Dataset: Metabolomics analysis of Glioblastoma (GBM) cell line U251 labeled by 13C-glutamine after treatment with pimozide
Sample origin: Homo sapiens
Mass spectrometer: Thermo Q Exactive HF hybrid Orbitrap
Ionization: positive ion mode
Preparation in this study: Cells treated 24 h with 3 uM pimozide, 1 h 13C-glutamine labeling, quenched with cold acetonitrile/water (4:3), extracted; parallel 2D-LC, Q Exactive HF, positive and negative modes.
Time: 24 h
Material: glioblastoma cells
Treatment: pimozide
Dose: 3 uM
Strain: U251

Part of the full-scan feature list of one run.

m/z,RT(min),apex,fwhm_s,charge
176.037,7.60,2.2e5,4,-
327.119,7.61,2.4e5,28,-
283.018,7.63,2.1e5,4,-
225.052,7.63,1.6e5,23,-
484.276,7.63,1.7e5,5,-
345.130,7.64,6.1e5,32,-
357.130,7.64,3.4e5,30,1
335.073,7.65,7.4e5,3,1
357.055,7.65,2.4e5,3,-
168.989,7.66,3.9e5,3,-
674.031,7.66,1.8e5,3,1
204.086,7.66,3.7e5,3,-
190.971,7.66,2.0e5,3,-
652.051,7.66,5.7e5,3,1
625.113,7.66,4.6e5,3,1
150.979,7.66,1.7e5,3,-
609.092,7.67,8.1e5,3,1
301.104,7.67,3.4e5,30,-
299.089,7.67,5.3e5,30,-
205.081,7.67,2.9e5,3,-
311.089,7.68,1.8e5,28,-
287.089,7.68,9.2e5,30,-
283.094,7.69,2.5e5,29,1
278.142,7.70,3.3e5,3,1
282.156,7.71,2.4e5,3,-
299.121,7.71,6.7e5,3,1
164.930,7.72,1.1e6,3,-
180.904,7.73,2.9e5,3,-
168.064,7.73,1.8e5,6,-
132.077,7.73,9.9e5,6,1
273.037,7.73,2.0e5,4,-
249.071,7.74,4.0e5,3,1
262.907,7.74,1.2e6,5,-
191.066,7.74,5.2e5,3,-
278.880,7.74,3.4e5,5,-
382.865,7.74,2.3e5,6,-
158.922,7.74,8.5e5,5,-
360.883,7.74,3.9e5,3,-
124.937,7.74,1.9e5,5,-
120.966,7.75,4.7e5,4,-
